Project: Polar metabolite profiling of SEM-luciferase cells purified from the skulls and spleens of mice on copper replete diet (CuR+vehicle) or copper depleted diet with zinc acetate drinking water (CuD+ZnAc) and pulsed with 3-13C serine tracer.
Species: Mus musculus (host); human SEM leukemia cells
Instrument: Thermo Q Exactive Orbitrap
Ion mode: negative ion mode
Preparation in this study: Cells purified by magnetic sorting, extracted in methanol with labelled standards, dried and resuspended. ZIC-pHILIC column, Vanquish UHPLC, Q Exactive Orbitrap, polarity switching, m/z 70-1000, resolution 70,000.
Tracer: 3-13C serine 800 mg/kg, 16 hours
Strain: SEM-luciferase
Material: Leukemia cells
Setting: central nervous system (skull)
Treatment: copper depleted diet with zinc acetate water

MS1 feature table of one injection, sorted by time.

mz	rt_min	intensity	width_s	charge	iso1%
363.056	8.04	5.9e5	15	-	-
803.154	8.04	5.8e5	6	-	-
137.025	8.04	5.1e5	23	-	-
295.068	8.04	5.0e5	13	-	-
445.044	8.04	5.0e5	7	-	-
389.034	8.04	4.4e5	15	-	-
181.966	8.04	4.0e5	9	-	-
145.051	8.04	3.9e5	13	-	-
183.013	8.04	3.8e5	15	-	-
128.010	8.04	2.5e5	10	-	-
134.047	8.05	1.5e6	8	-	-
365.037	8.05	1.4e6	13	-	-
283.265	8.05	1.2e6	21	-	-
163.062	8.05	9.9e5	8	-	-
303.037	8.05	8.9e5	6	-	-
478.069	8.05	8.6e5	7	-	-
285.990	8.05	6.5e5	8	-	-
192.023	8.07	3.5e6	18	-	-
114.056	8.07	1.5e6	17	-	-
570.999	8.07	1.4e6	10	-	-
102.020	8.07	7.7e5	24	-	-
127.051	8.09	1.7e6	9	-	-
499.129	8.09	1.4e6	8	-	-
596.086	8.09	1.2e6	7	-	-
254.034	8.09	9.7e5	6	-	-
121.041	8.09	9.0e5	5	-	-
381.111	8.11	1.9e6	13	-	-
258.985	8.11	1.6e6	18	-	-
176.023	8.13	3.4e6	9	-	-
557.144	8.13	1.8e6	9	-	-
501.216	8.13	1.5e6	7	-	-
721.103	8.13	1.4e6	9	-	-
251.018	8.17	3.5e6	13	-	-
425.055	8.19	2.5e6	13	-	-
749.086	8.19	2.1e6	7	-	-
125.005	8.19	1.6e6	15	-	-
127.999	8.19	9.8e5	32	-	-
501.048	8.21	3.9e6	7	-	-
86.001	8.21	3.3e6	9	-	-
79.957	8.21	2.3e6	24	-	-
550.068	8.21	2.1e6	11	-	-
126.012	8.23	3.0e6	15	-	-
353.993	8.23	2.5e6	10	-	-
253.003	8.25	2.2e6	16	-	-
212.999	8.32	3.2e6	34	-	-
501.217	8.32	2.7e6	15	-	-
131.035	8.38	3.2e6	31	-	-
72.993	8.38	1.8e6	19	-	-
117.008	8.40	3.0e6	29	-	-
117.020	8.40	2.2e6	6	-	-
88.012	8.44	2.0e6	25	-	-
375.004	8.46	2.9e6	27	-	-
334.076	8.46	2.5e6	39	-	-
91.717	8.46	2.5e6	24	-	-
195.051	8.47	2.9e6	10	-	-
73.030	8.47	2.3e6	32	-	-
86.001	8.49	3.9e6	10	-	-
253.002	8.49	3.2e6	10	-	-
131.046	8.49	1.6e6	7	-	-
549.059	8.51	2.2e6	11	-	-
324.094	8.53	3.1e6	10	-	-
210.983	8.53	1.7e6	13	-	-
389.013	8.57	2.3e6	16	-	-
174.984	8.57	2.2e6	6	-	-
681.098	8.59	2.8e6	7	-	-
140.983	8.59	2.0e6	9	-	-
247.046	8.59	2.0e6	17	-	-
337.079	8.61	1.6e6	9	-	-
349.042	8.61	1.4e6	18	-	-
278.061	8.61	1.2e6	26	-	-
245.031	8.61	1.2e6	14	-	-
614.102	8.63	2.3e6	10	-	-
505.063	8.63	2.1e6	10	-	-
146.038	8.65	2.7e6	8	-	-
645.135	8.65	2.5e6	9	-	-
146.094	8.65	2.3e6	13	-	-
570.999	8.65	1.9e6	37	-	-
511.067	8.65	1.8e6	10	-	-
369.058	8.65	1.4e6	30	-	-
893.227	8.66	3.3e6	8	1	31
627.116	8.66	2.7e6	10	1	65
253.032	8.66	1.7e6	11	-	-
287.042	8.66	1.2e6	7	-	-
476.085	8.68	3.3e6	10	-	-
262.018	8.68	1.9e6	10	-	-
268.056	8.68	1.6e6	10	-	-
310.023	8.68	1.4e6	8	-	-
344.049	8.68	9.7e5	8	-	-
88.012	8.68	7.9e5	9	-	-
229.977	8.70	2.3e6	15	-	-
690.173	8.70	1.9e6	15	-	-
307.074	8.70	1.9e6	10	-	-
346.057	8.70	1.5e6	30	-	-
259.978	8.70	1.1e6	40	-	-
228.024	8.70	1.0e6	10	-	-
321.047	8.72	3.0e6	19	-	-
146.054	8.72	2.7e6	14	-	-
145.998	8.72	2.2e6	10	-	-
152.989	8.72	1.9e6	14	-	-
704.144	8.72	1.2e6	7	-	-
